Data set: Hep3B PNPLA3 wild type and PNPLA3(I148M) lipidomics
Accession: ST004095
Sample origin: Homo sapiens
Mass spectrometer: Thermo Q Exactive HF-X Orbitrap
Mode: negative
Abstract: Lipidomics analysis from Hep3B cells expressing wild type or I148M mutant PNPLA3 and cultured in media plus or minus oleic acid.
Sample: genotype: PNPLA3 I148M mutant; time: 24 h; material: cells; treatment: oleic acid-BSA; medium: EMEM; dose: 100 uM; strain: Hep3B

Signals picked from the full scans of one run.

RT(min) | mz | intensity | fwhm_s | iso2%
24.37 | 500.439 | 1.3e5 | 164 | -
24.39 | 248.972 | 2.8e5 | 43 | -
24.39 | 840.621 | 6.2e4 | 59 | -
24.39 | 497.439 | 4.2e4 | 135 | -
24.40 | 695.655 | 8.8e4 | 63 | -
24.40 | 757.646 | 8.7e4 | 131 | -
24.40 | 738.583 | 6.7e4 | 96 | -
24.40 | 514.454 | 4.9e4 | 119 | -
24.40 | 248.890 | 4.5e4 | 5 | -
24.42 | 214.392 | 7.9e4 | 56 | -
24.45 | 751.717 | 3.8e4 | 43 | -
24.46 | 841.627 | 5.0e4 | 8 | -
24.48 | 471.404 | 6.3e4 | 165 | -
24.48 | 227.092 | 5.5e4 | 76 | -
24.48 | 249.032 | 5.0e4 | 20 | -
24.49 | 839.619 | 9.5e4 | 98 | -
24.51 | 742.632 | 6.0e4 | 41 | -
24.51 | 653.609 | 4.1e4 | 21 | -
24.52 | 795.634 | 4.4e4 | 52 | -
24.57 | 556.502 | 1.5e5 | 185 | -
24.57 | 688.957 | 4.6e4 | 33 | -
24.58 | 860.590 | 2.5e5 | 97 | -
24.58 | 762.601 | 2.4e5 | 97 | -
24.58 | 723.626 | 3.7e4 | 39 | -
24.61 | 811.582 | 9.7e4 | 59 | -
24.61 | 781.608 | 6.0e4 | 83 | -
24.61 | 773.642 | 5.8e4 | 135 | -
24.63 | 737.580 | 1.3e5 | 97 | -
24.63 | 649.512 | 6.3e4 | 99 | -
24.63 | 711.654 | 5.4e4 | 50 | -
24.63 | 315.254 | 4.2e4 | 303 | -
24.63 | 557.503 | 4.2e4 | 51 | -
24.63 | 770.961 | 4.0e4 | 21 | -
24.64 | 859.587 | 3.6e5 | 98 | -
24.66 | 777.634 | 1.2e5 | 60 | -
24.66 | 723.685 | 5.6e4 | 26 | -
24.66 | 1141.842 | 4.0e4 | 60 | -
24.67 | 657.474 | 7.1e4 | 119 | -
24.67 | 542.486 | 5.0e4 | 44 | -
24.69 | 769.570 | 1.4e5 | 98 | -
24.72 | 794.632 | 1.6e5 | 97 | -
24.75 | 816.606 | 3.8e4 | 51 | -
24.77 | 748.619 | 8.2e4 | 126 | -
24.77 | 248.886 | 4.6e4 | 28 | -
24.78 | 1079.858 | 4.7e4 | 20 | -
24.79 | 249.030 | 4.4e4 | 14 | -
24.81 | 587.471 | 4.9e4 | 90 | -
24.84 | 326.188 | 3.9e4 | 32 | -
24.85 | 799.609 | 1.3e5 | 97 | -
24.85 | 248.945 | 5.5e4 | 15 | -
24.85 | 825.632 | 5.2e4 | 39 | -
24.85 | 599.507 | 3.9e4 | 33 | -
24.87 | 815.563 | 4.3e4 | 99 | -
24.90 | 764.607 | 4.8e4 | 57 | -
24.91 | 471.387 | 4.4e4 | 124 | -
24.93 | 265.148 | 5.5e4 | 9 | -
24.93 | 249.034 | 4.5e4 | 22 | -
24.93 | 717.611 | 4.3e4 | 67 | -
24.93 | 243.160 | 3.7e4 | 29 | -
24.94 | 1095.853 | 1.2e5 | 60 | -
24.94 | 795.587 | 5.9e4 | 50 | -
24.94 | 685.506 | 5.7e4 | 99 | -
24.94 | 557.502 | 3.8e4 | 8 | -
24.96 | 248.890 | 3.9e4 | 35 | -
24.97 | 1044.857 | 4.7e4 | 39 | -
25.00 | 843.592 | 2.5e5 | 60 | 26
25.00 | 229.937 | 5.1e4 | 35 | -
25.02 | 234.929 | 2.2e5 | 6 | -
25.02 | 230.931 | 2.0e5 | 6 | -
25.02 | 238.932 | 1.9e5 | 8 | -
25.03 | 656.885 | 2.9e5 | 4 | -
25.03 | 204.940 | 2.5e5 | 6 | -
25.03 | 233.930 | 2.5e5 | 8 | -
25.03 | 724.873 | 1.8e5 | 4 | -
25.03 | 672.859 | 1.7e5 | 4 | -
25.03 | 202.939 | 1.6e5 | 9 | -
25.03 | 232.930 | 1.4e5 | 15 | -
25.03 | 650.867 | 1.3e5 | 4 | -
25.03 | 203.940 | 1.2e5 | 4 | -
25.03 | 792.861 | 9.7e4 | 4 | -
25.03 | 206.942 | 9.5e4 | 8 | -
25.03 | 718.854 | 9.1e4 | 4 | -
25.03 | 860.847 | 6.8e4 | 4 | -
25.03 | 808.834 | 6.2e4 | 4 | -
25.03 | 786.842 | 5.1e4 | 5 | -
25.03 | 216.981 | 4.8e4 | 11 | -
25.03 | 624.867 | 4.0e4 | 8 | -
25.03 | 386.940 | 4.0e4 | 12 | -
25.03 | 854.831 | 3.9e4 | 4 | -
25.03 | 475.886 | 3.9e4 | 5 | -
25.03 | 333.938 | 3.9e4 | 14 | -
25.03 | 756.822 | 3.8e4 | 5 | -
25.05 | 264.934 | 3.6e5 | 5 | -
25.05 | 400.909 | 3.4e5 | 4 | -
25.05 | 468.896 | 3.2e5 | 4 | -
25.05 | 446.905 | 3.2e5 | 5 | -
25.05 | 430.928 | 2.8e5 | 5 | 13
25.05 | 514.892 | 2.6e5 | 5 | -
25.05 | 536.884 | 2.6e5 | 4 | -
25.05 | 367.906 | 2.1e5 | 7 | -
